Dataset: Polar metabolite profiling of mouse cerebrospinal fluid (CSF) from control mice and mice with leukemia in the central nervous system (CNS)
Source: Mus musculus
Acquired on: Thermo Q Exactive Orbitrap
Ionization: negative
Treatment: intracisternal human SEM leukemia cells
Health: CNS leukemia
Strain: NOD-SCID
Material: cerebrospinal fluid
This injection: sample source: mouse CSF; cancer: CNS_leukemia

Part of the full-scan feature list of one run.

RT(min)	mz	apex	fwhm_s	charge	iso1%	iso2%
9.99	257.982	1.4e6	3	-	-	-
9.99	213.002	1.2e6	13	-	-	-
9.99	367.089	7.1e5	35	-	-	-
9.99	191.028	6.8e5	18	-	-	-
9.99	189.041	5.6e5	19	-	-	-
9.99	134.049	5.3e5	30	-	-	-
10.01	362.054	9.7e5	10	-	-	-
10.01	378.037	7.9e5	31	-	-	-
10.02	425.004	4.2e6	11	1	14	5
10.02	477.070	2.7e6	14	-	-	-
10.02	118.999	2.4e6	14	-	-	-
10.02	188.057	1.6e6	10	-	-	-
10.02	202.036	1.3e6	19	-	-	-
10.02	72.993	1.2e6	14	-	-	-
10.02	132.030	1.1e6	14	-	-	-
10.02	502.981	1.1e6	8	-	-	-
10.02	332.063	8.9e5	25	-	-	-
10.02	476.073	8.5e5	11	-	-	-
10.02	599.021	6.7e5	8	1	14	-
10.02	230.031	5.2e5	12	-	-	-
10.02	448.063	4.8e5	13	-	-	-
10.04	503.055	3.1e6	14	1	21	9
10.04	137.041	2.1e6	13	-	-	-
10.04	257.981	1.4e6	4	-	-	-
10.04	321.083	1.2e6	38	1	7	-
10.04	398.054	1.0e6	11	-	-	-
10.04	309.063	8.2e5	5	-	-	-
10.04	261.025	7.5e5	15	-	-	-
10.04	415.053	6.6e5	24	-	-	-
10.04	193.062	6.4e5	18	-	-	-
10.04	461.075	5.6e5	9	-	-	-
10.04	406.993	5.5e5	11	-	-	-
10.04	374.054	5.3e5	20	-	-	-
10.04	418.044	5.2e5	11	-	-	-
10.06	272.041	1.1e6	25	-	-	-
10.07	261.062	4.7e6	21	1	13	-
10.07	278.948	2.4e6	19	1	20	-
10.07	144.030	1.5e6	97	-	-	-
10.07	346.079	6.7e5	16	-	-	-
10.07	125.002	6.5e5	57	-	-	-
10.07	319.079	5.5e5	30	-	-	-
10.07	185.046	4.9e5	16	-	-	-
10.07	326.110	4.8e5	19	-	-	-
10.09	506.059	5.4e6	14	1	22	12
10.09	341.110	2.6e6	12	1	17	-
10.10	126.020	3.5e6	52	-	-	-
10.10	279.940	2.5e6	19	-	-	-
10.10	251.052	1.9e6	13	-	-	-
10.10	212.020	1.7e6	13	-	-	-
10.10	465.089	9.7e5	18	-	-	-
10.10	437.084	9.5e5	13	1	9	-
10.10	453.089	8.6e5	18	-	-	-
10.10	201.004	7.5e5	14	-	-	-
10.10	184.025	5.8e5	51	-	-	-
10.10	259.057	5.0e5	13	-	-	-
10.10	225.041	4.9e5	23	-	-	-
10.12	171.007	4.9e6	13	-	-	-
10.12	297.026	2.6e6	14	1	14	-
10.12	439.110	2.1e6	27	-	-	-
10.12	364.070	1.8e6	16	-	-	-
10.12	198.041	1.5e6	24	-	-	-
10.12	403.052	1.1e6	20	1	7	-
10.12	197.978	9.3e5	14	-	-	-
10.12	307.031	9.2e5	15	-	-	-
10.12	197.979	8.2e5	11	-	-	-
10.12	304.061	6.2e5	12	-	-	-
10.15	119.035	4.9e6	22	-	-	-
10.15	221.030	1.9e6	18	-	-	-
10.15	181.014	1.4e6	43	-	-	-
10.18	291.084	2.1e6	13	1	15	-
10.18	361.042	1.1e6	20	-	-	-
10.18	458.041	1.1e6	19	-	-	-
10.18	329.052	9.6e5	21	1	26	-
10.18	137.025	8.7e5	19	-	-	-
10.18	458.903	6.2e5	15	-	-	-
10.18	153.990	5.5e5	27	-	-	-
10.18	200.986	5.1e5	30	-	-	-
10.18	390.105	5.1e5	13	-	-	-
10.18	256.047	5.0e5	8	-	-	-
10.18	230.067	4.8e5	18	-	-	-
10.20	155.000	4.1e6	57	-	-	-
10.20	223.046	2.3e6	11	-	-	-
10.20	289.057	1.8e6	16	1	12	-
10.20	357.047	1.3e6	16	1	18	-
10.20	262.057	1.1e6	13	-	-	-
10.20	197.003	8.3e5	76	-	-	-
10.20	95.980	6.8e5	64	-	-	-
10.20	117.037	5.6e5	10	-	-	-
10.20	226.036	4.6e5	12	-	-	-
10.23	387.058	1.0e6	42	-	-	-
10.23	191.011	6.9e5	46	-	-	-
10.23	176.057	5.1e5	16	-	-	-
10.23	487.095	4.7e5	13	-	-	-
10.23	154.994	4.6e5	6	-	-	-
10.25	359.063	1.2e6	18	-	-	-
10.26	336.047	3.7e6	56	-	-	-
10.26	210.029	3.2e6	11	-	-	-
10.26	189.052	1.7e6	38	-	-	-
10.26	337.041	1.6e6	15	1	17	-
10.26	382.080	1.4e6	8	1	25	-
10.26	371.048	1.1e6	18	-	-	-
10.26	419.084	8.6e5	21	-	-	-
10.26	213.041	7.8e5	41	-	-	-
10.26	197.996	7.7e5	6	-	-	-
10.26	76.970	7.1e5	95	-	-	-
10.26	317.016	6.0e5	10	-	-	-
10.26	125.036	5.7e5	68	-	-	-
10.26	135.035	5.3e5	18	-	-	-
10.26	78.959	4.6e5	11	-	-	-
10.28	276.073	8.3e5	22	-	-	-
10.28	231.015	1.4e6	13	-	-	-
10.28	274.105	1.4e6	11	1	15	-
10.28	355.052	9.3e5	16	-	-	-
10.28	90.028	7.9e5	32	-	-	-
10.28	290.052	7.2e5	14	-	-	-
10.28	353.073	5.7e5	37	-	-	-
10.28	228.015	5.4e5	11	-	-	-
10.30	439.054	5.2e5	11	-	-	-
10.31	177.004	9.2e5	19	-	-	-
10.31	118.023	6.8e5	21	-	-	-
10.31	286.919	6.1e5	5	-	-	-
10.31	219.034	5.0e5	13	-	-	-
10.31	289.020	4.8e5	14	-	-	-
10.34	381.049	4.4e6	13	1	15	-
10.34	397.044	1.6e6	12	-	-	-
10.34	177.041	1.5e6	17	-	-	-
10.34	423.040	8.6e5	10	-	-	-
10.34	347.043	6.6e5	14	-	-	-
10.34	343.030	5.1e5	13	-	-	-
10.36	586.993	1.0e6	3	-	-	-
10.36	257.982	1.0e6	3	-	-	-
10.36	511.075	5.3e5	12	-	-	-
10.36	127.999	2.5e6	68	-	-	-
10.36	443.014	2.1e6	12	1	16	-
10.36	157.014	1.6e6	17	-	-	-
10.36	353.054	1.5e6	12	-	-	-
10.36	217.016	1.4e6	10	-	-	-
10.36	380.052	1.4e6	11	-	-	-
10.36	191.013	1.3e6	16	-	-	-
10.36	361.018	9.4e5	9	-	-	-
10.36	520.991	7.5e5	10	1	33	-
10.36	428.030	7.2e5	10	-	-	-
10.36	376.022	6.3e5	3	-	-	-
10.36	299.041	6.1e5	14	-	-	-
10.36	426.938	5.7e5	5	-	-	-
10.36	170.046	5.3e5	6	-	-	-
10.38	599.021	7.0e5	10	-	-	-
10.39	335.062	5.4e6	14	1	14	-
10.39	218.031	5.3e6	24	-	-	-
10.39	231.051	4.4e6	11	-	-	-
10.39	425.004	2.6e6	13	-	-	-
10.39	130.999	1.7e6	24	-	-	-
10.39	166.044	1.3e6	24	-	-	-
10.39	441.050	8.7e5	8	-	-	-
10.39	291.053	7.1e5	24	-	-	-
10.39	222.062	6.8e5	20	-	-	-
10.39	294.994	6.6e5	11	-	-	-
10.39	502.981	6.6e5	13	1	34	-
10.39	337.049	6.1e5	5	-	-	-
10.39	350.073	5.9e5	14	-	-	-
10.39	289.001	5.7e5	9	-	-	-
10.39	461.024	5.2e5	11	-	-	-
10.39	436.055	5.0e5	13	1	44	-
10.41	315.036	8.4e5	10	-	-	-
10.41	617.033	6.2e5	9	1	23	-
10.42	129.014	1.7e6	10	-	-	-
10.42	191.028	1.0e6	16	-	-	-
10.42	152.981	8.9e5	22	-	-	-
10.42	137.034	6.5e5	30	-	-	-
10.42	169.014	5.3e5	8	-	-	-
10.42	635.043	5.0e5	6	1	15	-
10.44	88.012	1.5e6	16	-	-	-
10.44	147.036	1.3e6	14	-	-	-
10.44	147.024	1.3e6	16	-	-	-
10.44	128.980	7.1e5	19	-	-	-
10.44	219.175	4.9e5	11	-	-	-
10.47	316.068	2.7e6	15	1	11	-
10.47	172.025	1.7e6	32	-	-	-
10.47	518.975	1.1e6	13	-	-	-
10.47	615.017	9.5e5	10	1	27	-
10.47	281.052	9.1e5	19	-	-	-
10.47	208.046	7.9e5	17	-	-	-
10.47	459.009	6.9e5	8	-	-	-
10.47	633.028	6.6e5	13	-	-	-
10.47	77.013	6.4e5	16	-	-	-
10.47	193.062	6.3e5	30	-	-	-
10.47	442.001	6.2e5	13	-	-	-
10.47	189.041	5.6e5	27	-	-	-
10.47	219.015	4.6e5	10	-	-	-
10.49	400.046	1.2e6	15	-	-	-
10.50	73.029	4.1e6	24	-	-	-
10.50	437.019	2.4e6	12	-	-	-
10.50	341.073	1.7e6	23	-	-	-
10.50	98.025	1.5e6	57	-	-	-
10.50	185.004	1.2e6	19	-	-	-
10.50	163.032	9.9e5	6	-	-	-
10.50	421.024	8.7e5	13	-	-	-
10.50	212.057	5.2e5	25	-	-	-
10.50	99.056	5.1e5	16	-	-	-
10.52	110.025	4.2e6	41	-	-	-
